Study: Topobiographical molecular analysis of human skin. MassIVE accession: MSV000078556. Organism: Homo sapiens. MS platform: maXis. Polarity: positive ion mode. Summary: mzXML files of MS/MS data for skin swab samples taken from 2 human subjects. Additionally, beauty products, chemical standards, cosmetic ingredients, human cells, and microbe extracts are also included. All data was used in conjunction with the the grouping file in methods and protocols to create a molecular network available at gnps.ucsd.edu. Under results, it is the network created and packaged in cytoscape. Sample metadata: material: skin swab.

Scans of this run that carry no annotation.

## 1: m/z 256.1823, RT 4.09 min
{(105.0319 21) (106.0360 3) (117.0905 13) (123.0441 4) (158.0599 2) (163.0752 100) (164.0776 10) (197.0078 2) (206.0909 2) (212.1996 2)}

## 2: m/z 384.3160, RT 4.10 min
{(105.0310 16) (113.0653 16) (129.0518 16) (131.0857 31) (159.0689 16) (171.1008 20) (173.1367 16) (205.0766 16) (205.1582 34) (207.0659 21) (223.1709 100) (224.1751 27) (235.0972 16) (258.1074 16) (266.1578 18) (268.1108 25) (299.1140 19) (304.1658 16) (307.2283 16) (312.1405 16) (325.1987 39) (326.1983 29) (336.3666 16) (341.0982 16) (344.1893 16) (369.1836 30) (374.1724 16) (382.2596 19)}

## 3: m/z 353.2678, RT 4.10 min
{(101.0842 35) (119.0536 30) (129.0699 32) (145.0108 33) (146.9734 32) (151.1118 30) (153.1225 36) (155.0657 36) (163.1444 39) (173.1306 30) (175.1113 35) (175.1402 33) (181.0596 43) (209.1236 38) (217.0860 33) (219.0531 35) (221.0823 35) (243.1178 38) (249.1157 41) (255.1454 32) (271.0258 33) (273.0852 36) (280.1082 38) (289.1125 100) (290.1153 36) (318.1973 36) (333.2017 32) (335.2153 35)}

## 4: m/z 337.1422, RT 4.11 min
{(105.0323 26) (105.0697 33) (113.9614 31) (121.0643 28) (127.0697 26) (133.0988 27) (140.1466 42) (142.0951 26) (151.1118 25) (151.9831 26) (169.1176 25) (174.0343 25) (203.0856 27) (203.1480 26) (208.1029 33) (221.1270 25) (222.1034 27) (225.1598 26) (229.0849 25) (233.1593 27) (244.1264 31) (247.7244 35) (253.0853 27) (305.1757 30) (311.0580 26) (322.1782 30) (335.1774 49) (335.2196 100)}

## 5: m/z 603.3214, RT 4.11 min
{(107.0547 6) (129.0685 6) (131.0857 9) (141.0732 4) (163.0758 5) (173.1175 5) (221.1515 5) (233.1350 5) (245.1464 5) (254.1714 5) (259.1497 5) (261.1089 30) (262.1106 10) (326.6832 5) (333.1685 7) (365.1353 100) (365.1870 6) (366.1399 18) (367.1355 5) (369.8812 5) (371.9336 6) (390.2439 5) (399.9297 5) (419.2708 5) (444.1574 5) (474.1888 5) (518.0097 5) (539.2834 6)}

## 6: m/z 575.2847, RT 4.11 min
{(114.1036 5) (121.0643 5) (125.0962 6) (128.0802 4) (139.0731 5) (247.0833 5) (261.1084 46) (266.1675 6) (269.1829 5) (295.1557 5) (326.8629 5) (327.2189 5) (337.1035 100) (338.1095 24) (339.1092 6) (365.1342 5) (366.1371 6) (367.1204 5) (367.2133 8) (399.1627 5) (408.1783 5) (413.2107 4) (435.1446 5) (539.2557 5) (542.3303 5) (555.3533 4) (573.3193 5) (573.3907 5)}

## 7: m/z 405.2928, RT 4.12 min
{(125.0953 4) (143.1077 3) (171.1007 11) (189.1122 6) (199.1330 4) (217.1434 20) (218.1493 3) (227.1273 18) (228.1303 4) (245.1382 26) (246.1399 4) (293.2110 4) (369.2258 24) (370.2301 4) (371.2303 2) (387.2377 100) (388.2411 20) (389.2407 5)}

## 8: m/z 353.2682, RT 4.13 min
{(93.0680 25) (99.0792 27) (109.0638 31) (116.9521 23) (141.0188 26) (145.0190 23) (155.0672 24) (157.0965 26) (167.1068 25) (179.1091 24) (210.1527 27) (215.0781 27) (221.0024 28) (238.1952 28) (245.0777 26) (253.0124 26) (263.1626 24) (271.1664 24) (272.0970 26) (279.1007 26) (289.1121 100) (291.1252 27) (293.1743 39) (300.0988 23) (321.2223 27) (333.7388 23) (351.1731 43) (351.2118 100)}

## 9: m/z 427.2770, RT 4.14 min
{(97.1022 29) (121.1011 31) (126.1009 29) (131.0810 26) (148.0454 31) (151.1082 28) (171.0822 31) (193.1517 26) (201.0421 29) (207.1057 26) (213.1056 33) (219.0911 34) (221.1648 29) (227.1238 37) (237.0795 31) (241.1129 28) (259.1206 28) (307.1478 35) (328.6947 26) (342.1668 37) (359.2518 28) (361.2405 30) (373.1855 33) (393.2183 26) (407.1060 26) (409.2591 26) (425.2163 45) (425.2524 100)}

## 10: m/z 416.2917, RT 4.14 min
{(109.0605 12) (111.0846 17) (117.0694 26) (118.0749 12) (133.1010 15) (161.0930 18) (163.1075 17) (172.1116 17) (175.1086 15) (205.1219 16) (209.1141 36) (241.1932 12) (259.2062 30) (277.2147 93) (278.2229 25) (295.2263 100) (296.2313 20) (297.1749 12) (343.2195 15) (361.2419 18) (365.2268 15) (379.2097 12) (381.2274 16) (381.2575 11) (398.2331 13) (399.2211 15) (414.2212 13) (414.2724 17)}

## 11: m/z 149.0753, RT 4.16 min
{(95.0870 13) (105.0327 100) (106.0395 14) (107.0401 15) (121.0991 15) (132.0068 13) (132.1005 13) (138.0572 13) (140.0382 18)}

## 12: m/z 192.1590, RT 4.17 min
{(91.0532 10) (92.0563 5) (100.0802 5) (105.0331 13) (105.0674 6) (119.0489 100) (120.0513 13) (121.0532 5) (121.1023 11) (122.0484 6) (123.0409 6) (131.9955 5) (133.1039 5) (135.1156 8) (139.9808 5) (149.1312 4) (149.9603 4) (155.1043 5) (156.9719 6) (167.0785 5) (173.0284 6) (173.0834 6) (175.1475 5) (176.1440 5) (177.0900 4)}

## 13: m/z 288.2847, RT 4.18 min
{(96.0803 7) (117.0789 11) (123.0278 8) (137.9615 10) (157.0691 8) (157.0865 7) (158.0499 9) (165.1183 7) (170.1610 7) (171.0309 7) (184.1599 7) (189.1105 9) (217.0595 7) (222.2220 16) (223.2263 9) (232.2068 15) (234.0951 11) (234.2193 16) (239.1228 9) (240.1230 9) (252.2310 100) (253.2354 16) (255.0753 7) (268.1464 8) (269.1859 8) (270.2032 7) (270.2383 13) (271.2417 13)}

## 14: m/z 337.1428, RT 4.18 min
{(116.0722 18) (123.0851 20) (127.1122 20) (142.0737 20) (147.1167 20) (151.1190 21) (161.0963 28) (173.1017 17) (179.1224 21) (189.0867 16) (192.1418 20) (193.0882 16) (201.1634 23) (221.1472 16) (223.1284 17) (225.1149 18) (233.1682 19) (253.1073 16) (285.0577 20) (293.1879 21) (296.7836 22) (301.1322 19) (301.2060 19) (312.0630 19) (314.1210 17) (319.1766 24) (325.6955 19) (335.2186 100)}

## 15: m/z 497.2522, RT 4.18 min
{(119.1207 4) (129.0675 3) (133.0620 6) (134.0708 4) (163.1111 4) (167.0724 4) (179.0452 4) (205.0850 3) (211.1685 4) (235.1366 3) (239.0644 3) (239.1320 7) (261.1092 100) (262.1114 7) (295.1487 4) (311.0839 4) (315.0167 4) (337.1106 6) (341.6891 4) (351.1621 4) (380.2787 4) (383.1651 5) (461.3174 4) (479.3393 4) (495.1996 6) (495.2909 5) (495.5204 4) (495.7462 4)}

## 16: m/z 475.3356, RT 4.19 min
{(91.0545 5) (116.0143 4) (119.0848 4) (144.0111 6) (147.1164 6) (162.0208 7) (163.0809 5) (175.1110 5) (179.0469 6) (233.2297 3) (234.0779 3) (235.1362 6) (261.1103 11) (262.1127 4) (267.1708 4) (279.2321 61) (280.2346 20) (297.2421 100) (298.2445 22) (372.2513 7) (382.2377 4) (440.2404 6) (443.2591 4) (455.2797 3) (457.2405 3) (458.2580 15) (459.2580 5) (473.2373 5)}

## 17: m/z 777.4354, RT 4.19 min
{(105.0657 52) (107.0485 51) (119.0839 100) (121.0293 38) (125.0584 54) (129.0709 76) (131.0857 51) (132.0527 39) (133.1018 61) (134.0709 46) (137.1012 39) (149.0950 51) (161.0926 48) (171.1221 55) (177.0795 38) (181.0970 52) (189.1250 39) (193.1279 51) (210.1344 45) (351.2183 49) (419.2423 51) (425.2520 41) (435.2537 44) (472.2772 44) (548.7434 41) (593.9481 41) (652.3932 39) (657.2469 41)}

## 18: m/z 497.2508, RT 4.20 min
{(91.0575 4) (116.0658 4) (117.0653 4) (133.1034 8) (135.0788 4) (145.1090 4) (153.0915 4) (183.1056 4) (207.1003 4) (211.1340 4) (213.1146 4) (235.1460 4) (259.0934 15) (261.1090 100) (261.1669 5) (262.1114 13) (295.1489 4) (301.2139 5) (308.1525 4) (371.2016 4) (377.1590 4) (387.7617 5) (437.1827 4) (438.1775 5) (453.2119 6) (463.3044 7) (495.2653 6) (495.3350 5)}

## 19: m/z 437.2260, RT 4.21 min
{(105.0710 11) (123.0786 7) (131.0812 5) (133.0963 5) (134.0709 5) (135.0826 6) (187.1426 5) (211.1419 7) (227.1264 5) (233.0774 5) (235.1292 23) (258.0915 5) (284.1792 5) (295.1512 7) (312.1125 5) (317.1346 21) (318.1389 7) (347.6728 5) (356.6682 5) (359.2147 5) (367.0991 5) (377.1575 100) (378.1592 26) (434.2203 5) (434.2550 7) (435.1789 6) (435.2344 22) (435.2739 19)}

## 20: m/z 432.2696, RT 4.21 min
{(105.0677 7) (133.0985 5) (143.1090 7) (149.1338 5) (157.0842 5) (175.1097 9) (191.0714 5) (225.1151 8) (226.0749 8) (227.1303 8) (227.1631 5) (234.0862 6) (235.1318 100) (236.1369 9) (241.1454 6) (245.1378 9) (252.1153 5) (261.1045 10) (269.1373 8) (293.2086 8) (295.1536 39) (296.1543 8) (297.1583 8) (320.1794 5) (355.1733 5) (397.2098 5) (413.2195 6) (430.2533 10)}

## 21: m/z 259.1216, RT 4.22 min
{(95.0852 40) (104.0379 41) (105.0339 100) (117.0662 30) (125.1030 27) (139.0696 73) (144.0595 36) (163.0730 24) (164.0816 38) (174.1576 30) (193.1602 35) (201.1861 32) (207.1346 33) (216.1497 30) (225.0912 33) (228.0690 40) (233.1503 36) (241.0947 30) (245.0686 32) (245.0997 35) (257.2551 36)}

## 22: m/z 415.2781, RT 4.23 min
{(93.0681 6) (107.0867 17) (125.0961 46) (133.1011 9) (141.0991 6) (143.1113 6) (167.1110 7) (171.1008 81) (172.1066 22) (179.1373 13) (189.1134 42) (190.1119 10) (221.1562 9) (227.1266 100) (228.1276 31) (245.1355 9) (259.0917 9) (261.1054 22) (290.1052 8) (296.1011 6) (328.6627 7) (379.2133 10) (381.2292 10) (383.2024 7) (397.2229 36) (398.2242 15) (399.2475 12) (400.2656 6)}

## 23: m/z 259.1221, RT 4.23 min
{(105.0298 49) (105.0686 66) (106.0347 51) (125.0962 93) (126.1346 56) (130.0951 49) (137.0591 49) (143.1137 71) (148.0746 56) (155.1441 49) (164.0762 100) (167.0863 54) (197.1764 51) (203.1395 51) (205.0709 61) (207.1317 90) (214.1520 51) (220.0695 54) (220.1226 63) (224.1049 51) (233.1107 54) (240.1355 54) (245.0679 100) (245.1059 51) (246.1030 51) (247.1396 59) (254.1143 59) (257.0703 54)}

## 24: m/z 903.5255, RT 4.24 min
{(111.0806 11) (123.0779 10) (133.0994 14) (177.0893 14) (186.1348 14) (201.1325 9) (209.0480 25) (210.0539 16) (227.0595 44) (227.1248 10) (245.0686 40) (245.1285 11) (263.0830 22) (283.0834 33) (291.1695 10) (301.0965 44) (302.0948 11) (406.7416 10) (428.2461 9) (471.1912 100) (472.1944 38) (473.1923 21) (556.3376 10) (607.3672 11) (618.6941 10) (746.6062 12) (769.6247 9) (790.4753 10)}

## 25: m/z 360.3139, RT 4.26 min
{(105.0326 26) (106.0347 6) (109.0996 6) (119.0144 6) (125.0983 6) (131.0720 6) (143.0851 6) (145.0503 11) (163.0744 100) (164.0786 11) (167.1068 7) (169.0884 7) (181.1566 7) (195.0603 6) (204.1153 8) (209.1279 7) (223.1593 7) (245.1462 7) (252.1182 7) (261.1121 7) (261.1876 7) (283.1926 18) (284.1890 6) (301.1980 10) (304.1656 8) (305.1734 11) (315.6734 7) (324.1080 7)}

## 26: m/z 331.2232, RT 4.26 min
{(91.0574 5) (103.0546 5) (105.0330 18) (106.0358 6) (109.1000 6) (149.0588 100) (150.0663 12) (155.1035 7) (177.0857 61) (178.0945 12) (179.0953 9) (185.0729 5) (195.1005 11) (202.0866 5) (215.0169 5) (225.1597 5) (226.2121 14) (235.1671 6) (241.0760 6) (242.0679 5) (251.7364 6) (253.1263 6) (254.1363 8) (267.1966 6) (268.9707 5) (295.2307 7) (311.0616 6) (312.2141 5)}

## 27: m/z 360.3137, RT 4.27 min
{(99.9698 7) (105.0328 37) (106.0510 7) (117.0660 6) (125.0938 6) (135.1133 7) (141.0809 6) (144.0997 6) (163.0738 100) (164.0755 9) (173.1304 6) (181.1557 6) (186.9656 6) (188.0928 6) (191.1838 6) (205.1960 7) (249.1782 6) (256.0956 8) (261.1828 6) (265.0850 7) (268.1496 6) (280.1146 7) (281.1838 7) (295.2272 6) (308.2010 6) (311.0768 7) (313.0014 6) (341.1857 6)}

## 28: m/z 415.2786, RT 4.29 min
{(107.0844 9) (125.0539 5) (125.0951 16) (131.0834 5) (135.1157 5) (163.1482 5) (171.1014 54) (189.1106 37) (190.1146 5) (227.1280 100) (228.1332 9) (229.1358 7) (235.1378 11) (245.1417 4) (261.1093 9) (262.1132 6) (279.2299 22) (289.1881 5) (297.2436 12) (363.2540 7) (377.2205 5) (379.2468 8) (381.2247 6) (382.2268 5) (397.2217 23) (398.2270 7) (399.2388 8) (400.2356 7)}

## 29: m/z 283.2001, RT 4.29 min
{(107.0487 100) (108.0527 17) (125.1006 5) (131.0857 4) (132.0526 5) (133.0649 5) (135.0833 5) (137.0593 8) (140.1372 4) (163.1494 5) (173.0939 5) (176.0781 5) (183.0823 6) (185.1541 4) (189.0922 6) (189.1264 32) (190.1270 6) (198.1183 5) (226.1961 6) (229.1210 5) (240.0492 6) (245.0965 6) (253.1074 5) (261.0896 5) (263.1643 5) (267.1972 4) (281.1339 9) (281.1768 5)}

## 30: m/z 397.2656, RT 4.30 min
{(111.0782 16) (123.0785 18) (125.0961 37) (138.0012 15) (138.1017 16) (151.0799 15) (153.0873 15) (161.0938 15) (163.0783 16) (171.1011 36) (181.0435 15) (189.1125 30) (193.0938 17) (194.1755 17) (195.0798 17) (221.1177 25) (227.0521 18) (227.1266 100) (235.1672 27) (236.0919 18) (245.1415 23) (304.1830 17) (363.2116 31) (363.2540 17) (381.2277 21) (382.2338 16) (395.2011 23) (395.2401 25)}

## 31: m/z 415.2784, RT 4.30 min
{(95.0874 9) (97.1007 13) (105.0694 8) (119.0817 11) (123.1160 9) (125.0966 30) (133.1056 9) (153.0904 11) (171.1010 59) (189.1119 42) (209.1180 16) (227.1273 100) (228.1260 19) (235.1308 14) (245.1355 20) (261.1068 37) (295.1537 13) (361.2299 14) (379.2454 13) (380.2461 10) (381.2212 11) (397.2197 63) (397.2758 11) (398.2223 10) (399.2301 11) (400.2430 12) (412.3080 49) (413.3067 23)}

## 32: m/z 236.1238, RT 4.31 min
{(105.0339 25) (107.0814 5) (109.0676 10) (111.0072 6) (117.0897 11) (120.9614 6) (123.0432 5) (126.0474 5) (149.9165 8) (163.0751 100) (177.1032 6) (193.0192 5) (193.1269 6) (197.0452 5) (201.0845 5) (209.0487 6) (213.0826 5) (213.1087 7) (217.1121 6) (217.1533 6) (217.1885 6) (219.0766 5) (219.1409 4) (227.0718 11) (229.0759 5) (233.0712 5) (234.0617 6) (234.0859 17)}

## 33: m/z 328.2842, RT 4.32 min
{(105.0319 12) (129.0911 9) (131.0901 9) (142.0879 10) (144.1058 11) (149.0599 26) (155.0003 10) (161.1039 11) (167.1431 34) (171.1048 14) (183.1010 10) (185.1538 26) (189.1101 11) (205.1277 11) (206.1341 12) (211.1346 10) (236.1437 9) (252.0866 10) (261.1065 16) (263.0818 9) (263.2063 10) (269.1768 100) (270.1800 15) (271.1810 9) (285.2740 15) (293.1719 20) (293.2090 12) (295.1805 12)}

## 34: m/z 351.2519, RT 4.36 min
{(141.1109 21) (147.0795 22) (183.1012 23) (184.1531 20) (185.1298 30) (195.1381 49) (215.1219 23) (221.1473 22) (225.1030 20) (225.1358 20) (227.1316 25) (229.0758 27) (247.1238 20) (247.1551 21) (253.1327 20) (261.1892 24) (265.0852 20) (270.1230 23) (281.1673 27) (283.1310 22) (316.2213 28) (317.2014 26) (333.2145 23) (347.1945 21) (348.0953 25) (349.1526 20) (349.1960 100) (349.2287 24)}

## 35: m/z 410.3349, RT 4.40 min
{(99.0773 44) (125.0960 69) (134.0638 41) (164.0826 46) (166.0956 41) (177.0846 49) (183.1359 53) (185.1080 44) (207.1319 42) (214.1488 49) (240.1537 51) (249.1425 51) (249.1837 100) (252.1528 42) (267.0860 46) (292.1130 46) (296.0992 47) (304.1758 47) (309.7107 47) (351.2200 71) (352.2240 42) (373.2341 54) (375.2557 61) (377.2365 73) (393.2302 53) (395.2488 47) (399.2219 51) (408.2343 51)}

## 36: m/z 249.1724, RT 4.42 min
{(106.0735 12) (109.0613 11) (113.0546 17) (127.1143 11) (149.1336 10) (161.0937 13) (172.0855 11) (175.0743 11) (176.0754 11) (183.0660 10) (192.0811 11) (197.1567 11) (198.1042 13) (198.9895 10) (201.0759 9) (201.1351 10) (204.1095 10) (206.0855 9) (209.0991 10) (215.0197 11) (223.0582 14) (226.0614 11) (226.1182 12) (230.1214 10) (233.0710 11) (235.1121 11) (247.1305 100) (247.1687 10)}

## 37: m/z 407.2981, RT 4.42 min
{(93.0661 28) (113.0990 26) (121.0388 29) (123.0762 27) (139.0490 63) (140.0552 35) (171.1009 52) (175.1164 28) (181.0888 26) (187.0825 28) (196.0694 27) (224.9746 25) (229.1402 47) (230.1542 26) (240.1507 42) (245.1503 29) (253.1230 25) (287.0786 26) (335.2259 26) (360.2889 29) (366.1317 28) (369.2263 39) (371.2387 100) (372.2464 58) (387.2365 44) (388.2501 29) (389.2465 29) (405.2245 72)}

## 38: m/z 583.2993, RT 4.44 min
{(105.0339 32) (107.0855 26) (117.0725 55) (131.0863 30) (159.1163 41) (183.1154 51) (193.0441 32) (201.1286 47) (224.1465 28) (255.0691 31) (266.2453 37) (298.6808 28) (302.2639 37) (310.1694 30) (315.2038 38) (337.1180 28) (365.1320 40) (403.2245 31) (411.1802 28) (430.2107 29) (440.2773 29) (441.6759 29) (450.2747 28) (537.3181 29) (549.3766 29) (569.5549 31) (581.3633 100) (581.4357 36)}

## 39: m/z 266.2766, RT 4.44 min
{(109.1010 46) (110.0582 38) (112.9554 38) (121.1014 38) (123.0653 34) (127.0046 39) (136.0695 34) (149.0997 46) (149.1227 30) (150.0943 36) (160.9904 34) (162.0717 41) (173.1069 36) (187.1207 41) (187.1479 38) (191.1812 41) (196.0974 38) (203.1054 45) (209.1154 68) (234.2237 38) (235.1062 38) (236.2349 54) (248.2440 100) (249.1585 61) (251.1374 50) (251.1626 36) (252.9239 36) (264.2344 38)}

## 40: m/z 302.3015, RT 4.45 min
{(109.1004 3) (137.0580 2) (156.9796 2) (157.1241 3) (176.0756 2) (183.1698 6) (200.1984 6) (223.1952 2) (224.2379 3) (225.1485 3) (234.2232 3) (235.2232 3) (236.2359 16) (237.2410 4) (245.0905 2) (249.2199 4) (254.2520 4) (255.1297 2) (261.1162 3) (264.2289 7) (266.2467 100) (267.1904 3) (267.2513 20) (268.2474 3) (271.0979 2) (282.1719 3) (284.2594 8) (285.2628 3)}

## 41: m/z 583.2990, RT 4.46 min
{(103.0547 53) (129.0654 40) (139.1106 30) (143.0844 57) (157.0967 31) (158.1326 32) (159.1167 53) (201.1242 32) (267.0864 31) (267.1561 48) (268.0588 35) (275.1328 39) (314.7031 34) (323.1784 31) (349.1536 43) (366.1499 31) (385.1706 36) (387.2218 30) (439.8690 40) (454.7159 31) (523.2191 56) (524.2223 39) (549.2933 35) (565.3026 47) (580.3625 100) (581.2811 38) (581.3658 93) (583.2964 64)}

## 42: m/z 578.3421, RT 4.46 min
{(95.0496 8) (109.0283 9) (143.0827 8) (143.1019 8) (155.0889 12) (188.1012 9) (199.1337 8) (201.1289 17) (261.1078 51) (261.1514 25) (262.1153 13) (265.1372 10) (321.1662 17) (326.1159 8) (337.1050 100) (338.1071 17) (338.1705 8) (339.1118 9) (343.2237 8) (365.1389 12) (366.1416 8) (381.1909 11) (384.2035 8) (399.2225 8) (441.2126 40) (575.3220 9) (576.3292 8) (578.3435 14)}

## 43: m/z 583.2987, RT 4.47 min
{(128.0645 41) (135.0788 67) (143.0805 39) (155.0832 39) (178.1050 52) (179.9992 43) (195.0994 39) (211.0676 39) (221.1209 39) (221.1431 46) (229.1294 51) (249.0500 43) (262.1479 41) (267.1568 92) (279.1335 43) (283.1680 41) (345.2054 41) (349.1499 43) (365.1357 59) (380.2505 41) (419.2344 51) (452.1757 44) (523.2110 64) (524.2189 61) (563.3391 46) (580.2720 48) (581.2889 48) (581.3699 100)}

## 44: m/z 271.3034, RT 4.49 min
{(93.0681 7) (98.9744 5) (137.1338 6) (141.0897 5) (147.1146 5) (169.0090 6) (171.1195 9) (174.0578 6) (177.0918 12) (188.9993 6) (202.0669 5) (219.1708 8) (221.1532 6) (227.1031 6) (228.1800 6) (231.0995 6) (233.1289 7) (233.1553 8) (236.9726 5) (240.2310 100) (241.0329 5) (241.2330 6) (247.0958 6) (249.0812 6) (251.1344 6) (252.0742 6) (254.2467 16) (257.0990 6)}

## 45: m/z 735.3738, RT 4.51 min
{(95.0852 64) (107.0834 58) (177.0530 56) (185.1271 100) (191.1125 60) (219.1355 56) (227.1308 92) (233.1489 56) (337.0998 94) (413.2066 58) (442.7505 56) (443.1438 58) (450.7812 66) (453.2557 68) (478.8759 56) (479.4809 62) (520.8915 56) (525.2003 66) (531.3207 78) (558.8445 62) (577.1721 60) (592.5919 64) (636.3793 60) (640.0358 60) (691.2941 62) (692.3041 60) (714.2975 60) (733.4687 64)}

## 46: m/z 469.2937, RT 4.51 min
{(96.0920 11) (108.0774 12) (135.1135 11) (143.1113 11) (151.1117 11) (163.0758 17) (171.0989 16) (179.1026 20) (183.0997 17) (200.1074 15) (211.1368 11) (212.0622 12) (227.1283 25) (228.1319 11) (233.0754 17) (236.0522 11) (243.1273 16) (252.0552 11) (261.1078 100) (262.1129 18) (281.1740 11) (283.1483 13) (316.1294 12) (400.2451 11) (433.2657 13) (445.1131 12) (451.3132 12) (467.2622 18)}

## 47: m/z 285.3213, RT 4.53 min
{(240.2320 100) (241.2344 16) (242.2340 3) (283.1209 2) (283.1483 2)}

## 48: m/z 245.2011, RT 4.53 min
{(93.0720 8) (95.0846 8) (105.0325 7) (110.1062 7) (111.0797 11) (113.0604 8) (121.0978 13) (125.0966 12) (131.0890 12) (139.1467 7) (149.0220 7) (153.1618 7) (159.1090 7) (163.1462 100) (164.0140 8) (164.1489 17) (165.1286 8) (165.1592 8) (173.1319 29) (181.1581 46) (191.1427 11) (209.1532 10) (211.1339 8) (227.1641 31) (228.1623 9) (229.2173 7) (239.0829 7) (243.1115 9)}

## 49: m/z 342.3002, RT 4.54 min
{(94.0758 10) (94.9824 13) (105.0332 97) (106.0348 21) (107.0495 10) (109.0635 11) (117.0696 11) (127.0786 10) (147.1205 10) (149.0603 24) (163.0754 100) (164.0775 24) (171.0986 10) (172.1248 10) (183.0231 11) (183.0984 11) (183.1441 11) (223.0822 11) (225.0486 11) (240.2296 28) (243.0620 11) (251.1627 10) (254.1047 10) (278.1881 12) (283.1903 29) (287.2016 21) (301.1358 10) (302.1302 11)}

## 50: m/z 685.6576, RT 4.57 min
{(105.0725 10) (107.0792 6) (128.0614 6) (137.0778 7) (157.1064 9) (184.0815 7) (235.1304 7) (240.2321 100) (241.2318 34) (268.1640 7) (277.2336 6) (281.1303 6) (288.3205 6) (315.6873 8) (343.2922 78) (344.2969 10) (369.2386 7) (384.9124 7) (404.9146 7) (448.9464 7) (455.2792 8) (456.8798 7) (474.5259 7) (565.0037 7) (599.6104 7) (607.3566 7) (644.3934 7) (683.3212 8)}

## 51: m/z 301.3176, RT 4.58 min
{(95.0851 8) (105.0317 8) (116.1042 8) (121.0991 9) (159.0687 10) (181.0459 8) (187.1368 10) (197.1287 8) (205.1504 8) (219.0911 9) (240.2303 100) (241.2370 25) (249.1813 8) (250.1929 8) (262.1023 8) (265.1885 8) (267.1565 8) (274.1734 9) (275.1059 8) (276.0847 7) (283.0571 8) (295.1553 8) (299.1832 33)}
